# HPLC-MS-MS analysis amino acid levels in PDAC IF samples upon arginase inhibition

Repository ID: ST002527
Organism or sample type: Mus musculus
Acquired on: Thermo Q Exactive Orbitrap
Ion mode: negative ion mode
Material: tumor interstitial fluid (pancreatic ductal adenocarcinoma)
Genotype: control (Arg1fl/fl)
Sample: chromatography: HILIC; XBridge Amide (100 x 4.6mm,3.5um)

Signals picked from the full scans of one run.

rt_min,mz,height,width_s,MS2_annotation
9.42,434.9483,4.6e6,10,
9.42,156.9855,9.3e5,19,
9.44,336.9711,1.0e7,10,
9.44,61.0181,1.8e6,6,
9.47,89.0247,3.3e7,16,
9.47,238.9939,1.4e7,14,
9.47,418.9743,9.2e6,11,
9.47,239.0772,5.9e6,11,
9.47,88.0406,2.8e6,13,
9.47,141.0612,9.5e5,14,
9.49,179.0562,4.0e6,14,
9.49,141.0107,2.5e6,10,
9.51,140.8403,7.6e5,10,
9.54,320.9972,2.5e7,18,
9.54,403.0004,1.7e7,20,
9.54,141.0081,1.2e6,34,
9.54,306.9813,9.9e5,16,
9.54,141.1924,8.8e5,9,
9.54,388.9847,6.9e5,18,
9.61,485.0031,8.0e6,24,
9.61,140.9721,1.5e6,37,
9.61,140.9973,9.7e5,10,
9.63,141.0353,1.1e6,13,
9.66,60.0170,3.6e6,20,
9.68,141.0169,5.5e8,20,
9.68,223.0200,8.2e7,42,
9.68,305.0231,7.8e7,38,
9.68,387.0264,4.8e7,35,
9.68,469.0293,1.8e7,31,
9.68,127.0013,1.4e7,51,
9.68,171.0276,3.8e6,52,
9.68,116.9725,3.3e6,45,
9.68,291.0073,2.7e6,36,
9.68,209.0043,1.9e6,42,
9.68,88.0406,1.7e6,38,
9.68,373.0108,1.7e6,32,
9.68,118.9696,9.6e5,59,
9.68,455.0137,9.1e5,27,
9.77,60.0171,3.0e6,6,
9.80,141.0608,1.2e6,17,
9.82,143.0210,4.0e6,52,
9.82,470.0327,2.3e6,32,
9.82,307.0274,1.2e6,36,
9.82,389.0310,1.1e6,32,
9.84,141.0169,5.1e8,15,
9.91,140.9982,9.6e5,8,
9.94,60.0170,3.8e6,14,
9.96,141.0120,3.8e6,34,
10.03,345.0159,8.4e5,39,
10.05,89.0247,2.1e7,13,
10.05,141.0632,1.1e6,8,
10.10,263.0123,7.5e5,44,
10.14,60.0171,3.7e6,8,
10.14,141.0120,2.2e6,16,
10.21,60.0170,3.6e6,10,
10.24,89.0247,2.4e7,16,
10.24,65.0144,1.1e6,71,
10.24,222.0149,8.5e5,30,
10.24,178.9728,7.0e5,45,
10.33,88.0407,1.8e6,16,
10.33,96.9695,1.2e6,20,
10.38,119.0170,3.6e6,11,
10.38,60.0171,3.3e6,31,
10.38,179.0382,3.1e6,11,
10.38,140.0120,2.5e6,65,
10.38,61.0180,2.0e6,29,
10.40,221.0306,1.6e6,7,
10.43,61.9882,1.7e6,6,
10.43,96.9695,1.5e6,9,
10.50,88.0407,1.8e6,10,
10.50,114.0560,9.2e5,85,C5H8NO2-
10.58,96.9695,2.3e6,6,
10.58,88.0407,1.8e6,4,
10.58,74.0249,7.2e5,39,
10.62,61.0180,1.7e6,27,
10.65,89.0247,2.5e7,9,
10.65,88.0407,1.7e6,9,
10.68,61.9882,1.9e6,15,
10.73,96.9695,2.4e6,12,
10.73,88.0407,1.6e6,9,
10.80,89.0247,2.7e7,15,
10.83,133.0143,6.2e6,50,
10.85,101.0243,6.8e5,29,
10.88,242.0799,1.9e6,50,
10.88,88.0407,1.6e6,20,
10.88,137.1046,8.0e5,14,
10.90,96.9696,2.5e6,8,
10.90,168.0432,9.3e5,53,
10.93,98.9718,8.4e5,40,
10.95,89.0247,2.7e7,7,
10.95,137.1046,7.9e5,9,
11.00,89.0247,2.8e7,6,
11.00,96.9696,2.6e6,6,
11.00,60.0171,2.3e6,15,
11.03,61.9883,2.2e6,6,
11.08,61.0181,1.6e6,11,
11.11,89.0247,2.5e7,6,
11.11,96.9696,2.3e6,15,
11.21,89.0247,2.7e7,9,
11.21,130.0874,2.6e6,20,
